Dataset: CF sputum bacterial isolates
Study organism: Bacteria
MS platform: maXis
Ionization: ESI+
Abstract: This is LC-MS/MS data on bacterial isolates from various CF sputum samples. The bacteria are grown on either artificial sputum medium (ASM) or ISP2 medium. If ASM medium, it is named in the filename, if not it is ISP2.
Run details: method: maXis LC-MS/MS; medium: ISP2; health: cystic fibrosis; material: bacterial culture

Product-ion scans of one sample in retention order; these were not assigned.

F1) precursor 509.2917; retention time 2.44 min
140.005=54; 155.078=49; 171.142=52; 244.137=62; 245.114=53; 267.133=90; 296.115=55; 299.094=58; 311.174=100; 315.128=52; 354.176=49; 374.202=59; 383.200=66; 384.701=64; 386.138=49; 386.475=55; 451.487=67; 451.986=65

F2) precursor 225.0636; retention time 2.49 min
110.970=34; 124.907=22; 129.091=24; 132.981=26; 133.064=35; 142.056=30; 145.048=30; 149.087=25; 162.086=29; 170.054=22; 171.086=37; 179.056=100; 180.046=40; 181.059=24; 183.078=24; 184.058=51; 199.084=26; 207.049=26

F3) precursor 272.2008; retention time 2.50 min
107.085=34; 109.023=32; 134.004=33; 148.020=32; 156.056=37; 158.056=30; 159.063=100; 160.063=64; 170.917=34; 172.067=36; 183.137=34; 184.070=53; 189.163=32; 193.011=31; 198.086=41; 210.038=30; 210.116=42; 232.127=40

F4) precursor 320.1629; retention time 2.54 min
111.052=58; 114.051=61; 120.073=100; 125.934=56; 173.086=71; 199.168=54; 201.059=55; 213.057=60; 236.137=68; 242.031=58; 247.102=56; 257.129=56; 259.938=61; 269.140=75; 272.145=56; 275.098=68; 276.121=69; 307.113=61

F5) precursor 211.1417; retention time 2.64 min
115.046=51; 120.070=57; 123.084=59; 126.118=51; 132.077=47; 138.124=59; 138.997=66; 154.067=96; 155.079=68; 159.031=38; 167.060=69; 169.010=36; 183.091=61; 185.122=33; 194.085=36; 196.055=100; 197.054=52; 211.139=54

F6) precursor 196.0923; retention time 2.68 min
58.015=24; 91.045=52; 96.037=26; 97.004=19; 103.049=36; 124.006=29; 130.031=31; 140.019=28; 140.948=27; 158.912=21; 158.963=44; 159.978=30; 168.059=28; 169.069=100; 170.072=23; 176.973=6; 179.054=25

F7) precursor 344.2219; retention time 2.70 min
116.066=50; 129.095=77; 170.124=61; 197.162=46; 198.144=48; 199.177=100; 200.053=53; 235.003=61; 257.148=50; 287.095=58; 308.914=48; 312.847=50; 315.146=55; 324.213=49; 338.214=47; 340.222=52; 341.125=49; 342.111=47

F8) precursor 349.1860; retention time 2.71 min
58.061=86; 120.030=76; 165.990=73; 166.074=79; 167.112=70; 193.971=76; 197.092=73; 209.073=85; 235.092=100; 237.119=89; 253.149=82; 262.072=89; 274.091=85; 287.095=85; 290.032=71; 291.107=83; 292.147=88; 327.099=70

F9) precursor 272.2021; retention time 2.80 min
108.944=18; 148.066=18; 155.994=23; 157.069=32; 159.061=70; 164.062=17; 168.070=32; 172.069=21; 173.077=35; 174.089=18; 184.071=80; 185.078=45; 185.100=23; 187.010=21; 252.068=20; 257.266=18; 270.084=18; 272.199=100

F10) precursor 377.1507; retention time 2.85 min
99.037=33; 136.069=35; 157.072=41; 219.072=40; 229.142=37; 231.152=39; 234.114=35; 242.127=34; 243.086=100; 247.012=41; 250.086=34; 253.156=36; 283.148=41; 295.147=41; 296.122=39; 319.100=43; 359.219=36; 361.190=34

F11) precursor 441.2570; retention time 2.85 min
126.093=56; 147.070=43; 167.104=46; 187.103=45; 197.157=68; 201.119=42; 217.113=42; 230.119=43; 300.190=100; 301.177=43; 328.198=51; 333.204=46; 339.148=49; 359.256=49; 377.976=50; 397.179=46; 399.235=45; 439.678=52

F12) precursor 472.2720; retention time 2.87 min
128.103=60; 129.093=57; 145.069=52; 183.142=76; 199.175=57; 233.052=52; 243.103=58; 247.124=79; 260.156=56; 295.150=54; 327.208=50; 329.150=56; 352.821=51; 399.481=100; 414.719=61; 422.204=50; 432.738=54; 451.128=56

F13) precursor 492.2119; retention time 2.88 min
54.942=47; 116.067=100; 173.103=51; 204.135=48; 208.114=63; 216.131=51; 221.121=59; 244.093=49; 245.055=56; 245.118=76; 260.213=48; 284.116=59; 296.153=48; 326.039=62; 377.218=52; 403.232=48; 439.235=49; 460.195=47

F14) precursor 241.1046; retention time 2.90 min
110.905=28; 130.835=22; 131.969=24; 143.066=20; 145.909=20; 150.033=22; 158.059=51; 159.062=100; 172.070=38; 176.121=21; 179.998=21; 184.070=38; 185.067=22; 186.073=28; 187.108=27; 195.087=27; 200.107=21; 212.099=21

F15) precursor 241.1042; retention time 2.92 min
89.027=12; 94.056=14; 97.986=13; 106.035=13; 118.066=13; 139.967=13; 145.844=14; 145.993=14; 159.061=100; 169.883=14; 172.071=50; 173.083=15; 175.025=13; 184.065=25; 185.076=14; 186.088=16; 198.085=12; 225.031=13

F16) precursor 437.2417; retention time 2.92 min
115.916=77; 133.041=100; 170.051=76; 213.007=74; 225.065=74; 226.059=90; 252.094=81; 263.071=94; 264.092=81; 273.094=87; 291.175=71; 299.032=74; 299.125=71; 312.242=77; 320.217=77; 321.981=73; 365.182=74; 410.125=87

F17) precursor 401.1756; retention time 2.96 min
126.995=35; 129.098=66; 156.073=35; 169.090=38; 185.159=36; 197.092=36; 200.084=40; 231.942=34; 237.070=34; 241.043=37; 259.706=37; 263.039=34; 272.210=36; 301.118=77; 343.125=100; 370.149=37; 381.912=35; 395.238=36

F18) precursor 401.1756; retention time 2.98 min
129.093=22; 130.060=21; 170.051=24; 179.112=22; 211.080=24; 219.169=25; 223.102=21; 225.064=23; 238.060=24; 272.114=28; 301.118=81; 302.133=22; 323.067=25; 327.117=47; 343.126=100; 380.222=29; 385.161=23; 386.001=22

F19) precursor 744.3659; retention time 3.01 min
172.034=27; 187.065=23; 205.074=24; 225.058=33; 239.930=37; 265.111=25; 311.195=24; 339.199=29; 427.169=28; 444.677=26; 445.185=26; 476.165=27; 488.210=31; 534.139=23; 585.165=28; 586.036=28; 685.394=27; 744.357=100

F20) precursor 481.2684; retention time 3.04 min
97.018=81; 185.086=81; 209.160=84; 215.054=81; 225.052=78; 237.153=85; 249.108=97; 258.077=84; 261.081=82; 270.144=96; 270.932=79; 298.269=85; 314.161=88; 314.885=100; 317.184=91; 334.122=88; 365.175=81; 431.246=81

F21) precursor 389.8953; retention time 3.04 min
120.074=59; 136.069=100; 149.016=59; 150.024=56; 170.130=57; 177.066=59; 199.171=89; 205.020=56; 205.125=65; 206.147=59; 228.098=58; 237.128=57; 243.072=56; 269.105=58; 321.768=72; 324.016=59; 332.110=63; 355.139=58

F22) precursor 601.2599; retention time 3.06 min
127.031=27; 173.101=29; 243.125=31; 260.114=23; 265.086=25; 300.155=34; 369.235=27; 390.958=28; 391.222=24; 399.235=35; 401.174=25; 404.158=39; 421.836=25; 439.190=23; 484.906=24; 556.317=26; 599.304=26; 601.252=100

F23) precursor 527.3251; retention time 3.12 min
181.013=36; 195.092=32; 212.129=35; 213.062=37; 239.056=36; 241.084=35; 265.121=34; 294.051=35; 299.208=32; 381.254=53; 408.676=41; 414.108=35; 434.205=33; 464.156=40; 471.268=37; 518.221=33; 525.286=100; 527.317=48

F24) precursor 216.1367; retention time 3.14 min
102.086=20; 116.061=25; 120.040=21; 125.948=21; 131.067=25; 132.033=20; 143.066=20; 143.895=20; 159.060=69; 172.070=100; 173.075=22; 174.050=20; 174.086=22; 186.032=21; 193.033=24; 200.050=22; 202.034=22; 216.134=55

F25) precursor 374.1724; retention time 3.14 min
105.089=39; 120.073=64; 132.074=70; 134.094=32; 167.114=40; 181.093=68; 184.090=33; 209.027=33; 210.070=38; 211.079=100; 223.079=37; 252.097=34; 272.198=33; 313.104=32; 319.095=38; 332.977=39; 371.099=38; 372.119=45

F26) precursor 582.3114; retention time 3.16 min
110.064=21; 115.080=19; 172.128=22; 173.087=19; 204.112=23; 295.091=35; 321.070=20; 403.272=20; 409.188=36; 434.164=24; 436.180=22; 457.029=19; 489.675=20; 499.048=20; 522.261=22; 539.295=100; 565.302=23; 580.242=27

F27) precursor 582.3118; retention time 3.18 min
181.093=37; 211.096=39; 243.177=46; 244.161=41; 274.127=41; 295.093=76; 296.099=37; 322.045=39; 330.657=37; 357.185=42; 393.661=42; 394.154=36; 409.169=50; 416.674=50; 434.165=53; 435.166=65; 526.902=41; 539.296=100

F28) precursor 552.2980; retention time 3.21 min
140.078=39; 147.055=37; 153.117=37; 158.952=41; 171.109=37; 187.056=41; 250.967=41; 265.081=72; 266.094=41; 291.064=39; 294.074=37; 347.105=100; 379.161=44; 450.253=41; 464.241=40; 509.285=91; 510.293=46; 521.282=37

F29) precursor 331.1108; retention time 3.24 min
132.081=17; 154.098=17; 167.112=18; 173.009=18; 181.077=17; 198.088=18; 200.014=18; 200.064=20; 209.067=32; 210.070=18; 219.054=18; 223.077=19; 225.061=21; 237.061=100; 238.061=37; 255.078=21; 257.055=21; 259.056=19

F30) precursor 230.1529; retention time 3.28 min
63.031=12; 65.092=13; 97.984=11; 98.966=14; 104.043=17; 112.041=15; 119.075=12; 159.061=100; 160.066=22; 161.072=13; 172.076=44; 175.059=20; 184.078=15; 186.086=15; 187.113=15; 192.989=15; 200.101=16; 230.149=55
